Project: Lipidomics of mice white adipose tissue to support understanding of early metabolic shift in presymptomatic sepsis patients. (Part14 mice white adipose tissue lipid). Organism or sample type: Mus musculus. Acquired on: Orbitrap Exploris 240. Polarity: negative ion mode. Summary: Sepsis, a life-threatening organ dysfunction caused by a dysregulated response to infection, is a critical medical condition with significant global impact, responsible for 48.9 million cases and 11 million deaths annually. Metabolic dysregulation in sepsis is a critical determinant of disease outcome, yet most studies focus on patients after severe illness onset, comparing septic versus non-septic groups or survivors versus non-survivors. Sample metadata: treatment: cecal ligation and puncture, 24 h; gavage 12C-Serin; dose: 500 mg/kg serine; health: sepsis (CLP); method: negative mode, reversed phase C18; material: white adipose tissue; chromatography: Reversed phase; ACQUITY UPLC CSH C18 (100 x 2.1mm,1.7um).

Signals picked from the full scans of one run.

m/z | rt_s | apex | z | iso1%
1198.188 | 795 | 2.6e6 | 1 | 98
1085.219 | 795 | 1.9e6 | 1 | 94
707.528 | 796 | 1.1e6 | 1 | 41
1011.200 | 797 | 6.0e6 | 1 | 94
1085.128 | 797 | 2.5e6 | 1 | 92
894.156 | 797 | 1.5e6 | - | -
1161.218 | 798 | 1.3e6 | 1 | 111
1080.189 | 800 | 2.1e6 | 1 | 101
1003.170 | 800 | 1.6e6 | 1 | 63
1001.171 | 800 | 1.5e6 | 1 | 81
1025.161 | 806 | 1.8e7 | 1 | 100
1162.054 | 806 | 1.5e6 | 1 | 72
1160.055 | 806 | 1.3e6 | 1 | 101
1088.157 | 806 | 1.2e6 | 1 | 85
1139.154 | 806 | 2.8e6 | 1 | 87
1063.137 | 806 | 1.5e6 | 1 | 53
951.233 | 808 | 3.5e6 | 1 | 94
1011.200 | 809 | 6.5e6 | 1 | 92
1079.188 | 810 | 4.7e6 | 1 | 96
965.195 | 811 | 2.5e7 | 1 | 87
875.145 | 811 | 8.4e6 | 1 | 84
1102.087 | 811 | 4.4e6 | 1 | 65
1003.170 | 811 | 4.1e6 | 1 | 67
1100.089 | 811 | 3.7e6 | 1 | 95
1001.171 | 811 | 3.5e6 | 1 | 91
1092.058 | 811 | 2.7e6 | 1 | 74
1028.183 | 811 | 2.2e6 | 1 | 85
1090.060 | 811 | 1.9e6 | 1 | 78
951.233 | 813 | 2.1e7 | 1 | 88
1019.221 | 813 | 4.0e6 | 1 | 95
941.205 | 813 | 3.1e6 | 1 | 90
815.178 | 813 | 1.7e6 | - | -
905.228 | 813 | 1.6e6 | 1 | 79
816.179 | 813 | 1.5e6 | 1 | 77
1042.121 | 813 | 1.3e6 | 1 | 65
1040.121 | 813 | 1.1e6 | 1 | 96
1032.091 | 813 | 1.1e6 | 1 | 68
1120.143 | 815 | 2.7e6 | 1 | 76
1118.144 | 815 | 2.0e6 | 1 | 89
1110.116 | 815 | 1.8e6 | 1 | 70
1128.174 | 815 | 1.2e6 | 1 | 86
1109.249 | 815 | 1.5e6 | 1 | 100
1130.172 | 815 | 1.4e6 | 1 | 57
965.195 | 816 | 2.5e7 | 1 | 97
875.144 | 816 | 9.3e6 | 1 | 82
803.105 | 816 | 2.0e6 | 1 | 72
893.155 | 816 | 1.4e6 | 1 | 83
1011.200 | 817 | 8.2e6 | 1 | 87
1254.147 | 817 | 3.0e6 | 1 | 64
1252.148 | 817 | 1.8e6 | 1 | 113
1027.161 | 817 | 5.5e6 | - | -
203.087 | 817 | 1.8e6 | - | -
1173.290 | 818 | 1.3e8 | 1 | 107
239.060 | 818 | 3.8e7 | - | -
223.028 | 818 | 3.7e7 | - | -
313.078 | 818 | 2.0e7 | 1 | 24
1165.260 | 818 | 9.8e6 | 1 | 71
1164.263 | 818 | 7.0e6 | - | -
1163.263 | 818 | 6.0e6 | - | -
202.079 | 818 | 5.7e6 | 1 | 12
240.058 | 818 | 5.2e6 | 1 | 7
224.027 | 818 | 4.8e6 | 1 | 10
1243.263 | 818 | 4.5e6 | 1 | 85
1190.280 | 818 | 4.1e6 | 1 | 93
241.056 | 818 | 4.0e6 | - | -
225.025 | 818 | 3.7e6 | - | -
1242.277 | 818 | 3.4e6 | - | -
297.047 | 818 | 3.3e6 | 1 | 25
387.097 | 818 | 3.0e6 | 1 | 36
1241.275 | 818 | 2.6e6 | - | -
1272.208 | 818 | 1.6e6 | - | -
1199.287 | 818 | 1.5e6 | 1 | 81
857.674 | 819 | 1.1e7 | 1 | 56
1177.180 | 819 | 3.1e6 | 1 | 72
1175.182 | 819 | 2.2e6 | 1 | 113
1086.129 | 819 | 1.8e6 | 1 | 82
925.662 | 819 | 1.7e6 | 1 | 70
1085.127 | 819 | 1.4e6 | - | -
831.659 | 820 | 6.5e6 | 1 | 53
815.178 | 820 | 4.8e6 | 1 | 79
743.139 | 820 | 2.9e6 | 1 | 71
1273.207 | 820 | 1.7e6 | 1 | 106
1115.211 | 821 | 9.5e6 | 1 | 105
1025.161 | 821 | 5.7e6 | 1 | 94
1028.160 | 821 | 3.2e6 | 1 | 58
1262.179 | 821 | 2.0e6 | 1 | 125
899.646 | 821 | 1.1e6 | 1 | 59
1229.206 | 821 | 1.7e6 | 1 | 109
1161.229 | 822 | 1.4e6 | 1 | 77
206.973 | 826 | 1.1e6 | - | -
1028.160 | 827 | 2.2e6 | - | -
815.178 | 828 | 9.6e6 | 1 | 83
593.122 | 828 | 5.8e6 | 1 | 53
905.228 | 828 | 5.6e6 | 1 | 85
1025.161 | 828 | 3.6e6 | 1 | 101
1019.221 | 828 | 3.2e6 | 1 | 84
1218.134 | 828 | 2.2e6 | 1 | 98
743.139 | 828 | 2.1e6 | 1 | 75
639.127 | 828 | 2.0e6 | 1 | 65
943.203 | 828 | 2.0e6 | 1 | 66
941.205 | 828 | 1.8e6 | 1 | 83
1217.134 | 828 | 1.7e6 | - | -
968.226 | 828 | 1.2e6 | 1 | 74
965.195 | 832 | 3.6e6 | 1 | 92
1055.245 | 832 | 1.6e6 | - | -
1057.244 | 832 | 1.5e6 | 1 | 71
1235.144 | 832 | 1.1e6 | 1 | 106
1338.196 | 836 | 2.7e6 | 1 | 80
690.604 | 836 | 2.4e6 | 1 | 44
1328.166 | 836 | 3.1e6 | 1 | 79
1336.197 | 836 | 1.8e6 | 1 | 112
1247.309 | 837 | 7.5e7 | 1 | 119
223.028 | 837 | 2.1e7 | - | -
313.078 | 837 | 1.5e7 | 1 | 23
239.060 | 837 | 1.5e7 | - | -
743.139 | 837 | 9.2e6 | 1 | 67
965.195 | 837 | 7.4e6 | - | -
966.195 | 837 | 7.4e6 | 1 | 88
1055.245 | 837 | 6.9e6 | 1 | 100
1239.279 | 837 | 6.6e6 | 1 | 86
202.079 | 837 | 5.3e6 | 1 | 10
1237.280 | 837 | 4.4e6 | 1 | 115
297.047 | 837 | 3.4e6 | - | -
1264.297 | 837 | 2.9e6 | 1 | 114
224.027 | 837 | 2.5e6 | - | -
387.097 | 837 | 2.2e6 | 1 | 26
1316.295 | 837 | 2.0e6 | - | -
225.025 | 837 | 1.8e6 | - | -
203.087 | 837 | 1.8e6 | - | -
875.145 | 837 | 1.7e6 | 1 | 79
240.059 | 837 | 1.7e6 | - | -
241.057 | 837 | 1.6e6 | - | -
1315.294 | 837 | 1.4e6 | - | -
664.589 | 837 | 1.3e6 | 1 | 40
1025.161 | 838 | 5.3e6 | 1 | 101
1317.282 | 838 | 2.8e6 | 1 | 109
567.088 | 838 | 2.3e6 | 1 | 56
1326.170 | 838 | 1.5e6 | 1 | 125
1097.202 | 838 | 1.1e6 | 1 | 95
1115.211 | 838 | 1.0e7 | 1 | 111
845.674 | 839 | 4.0e6 | 1 | 50
1194.162 | 840 | 1.6e6 | 1 | 77
1204.182 | 840 | 1.3e6 | 1 | 74
1157.166 | 843 | 1.5e6 | 1 | 87
461.116 | 843 | 1.2e6 | 1 | 38
1055.245 | 844 | 4.5e6 | 1 | 98
1085.128 | 844 | 1.6e6 | 1 | 97
1093.220 | 844 | 1.5e6 | 1 | 71
1169.237 | 844 | 1.7e6 | 1 | 102
1091.221 | 844 | 1.1e6 | 1 | 96
1025.162 | 848 | 2.4e6 | 1 | 100
1119.209 | 848 | 1.1e6 | 1 | 54
1205.261 | 852 | 1.3e6 | 1 | 116
1402.184 | 853 | 2.3e6 | 1 | 90
1400.183 | 853 | 1.3e6 | 1 | 127
1321.328 | 853 | 4.5e7 | 1 | 125
223.028 | 853 | 1.5e7 | - | -
239.060 | 853 | 7.6e6 | - | -
313.078 | 853 | 6.8e6 | 1 | 21
1312.300 | 853 | 4.2e6 | 1 | 124
1311.299 | 853 | 3.0e6 | - | -
202.079 | 853 | 3.0e6 | 1 | 11
1391.304 | 853 | 2.7e6 | 1 | 95
1338.320 | 853 | 2.3e6 | 1 | 104
224.027 | 853 | 2.1e6 | 1 | 8
297.047 | 853 | 1.9e6 | - | -
387.097 | 853 | 1.8e6 | 1 | 28
225.025 | 853 | 1.7e6 | - | -
1389.314 | 853 | 1.3e6 | 1 | 124
859.690 | 855 | 4.0e6 | 1 | 50
1410.216 | 855 | 1.6e6 | 1 | 117
1405.185 | 855 | 1.3e6 | - | -
1268.177 | 860 | 1.8e6 | 1 | 76
1266.176 | 860 | 1.1e6 | 1 | 101
692.620 | 865 | 2.1e6 | 1 | 47
1476.206 | 867 | 1.8e6 | - | -
1486.233 | 867 | 1.6e6 | - | -
1219.133 | 868 | 1.3e6 | - | -
1463.332 | 868 | 1.2e6 | 1 | 119
1247.218 | 868 | 1.1e6 | 1 | 124
1395.348 | 868 | 3.1e7 | 1 | 130
223.028 | 868 | 1.4e7 | - | -
239.060 | 868 | 6.2e6 | - | -
1387.318 | 868 | 4.5e6 | 1 | 78
313.078 | 868 | 3.5e6 | 1 | 24
1385.319 | 868 | 2.4e6 | 1 | 135
1465.325 | 868 | 2.1e6 | 1 | 107
1412.335 | 868 | 1.8e6 | 1 | 123
224.027 | 868 | 1.7e6 | 1 | 12
202.079 | 868 | 1.5e6 | 1 | 14
225.025 | 868 | 1.3e6 | - | -
297.047 | 868 | 1.2e6 | - | -
1477.205 | 870 | 1.8e6 | 1 | 93
1487.233 | 870 | 1.5e6 | - | -
1342.199 | 877 | 2.2e6 | 1 | 80
1340.197 | 877 | 1.3e6 | 1 | 106
1352.230 | 877 | 1.2e6 | 1 | 75
1469.367 | 882 | 1.4e7 | 1 | 140
223.028 | 882 | 7.9e6 | - | -
239.060 | 882 | 3.2e6 | - | -
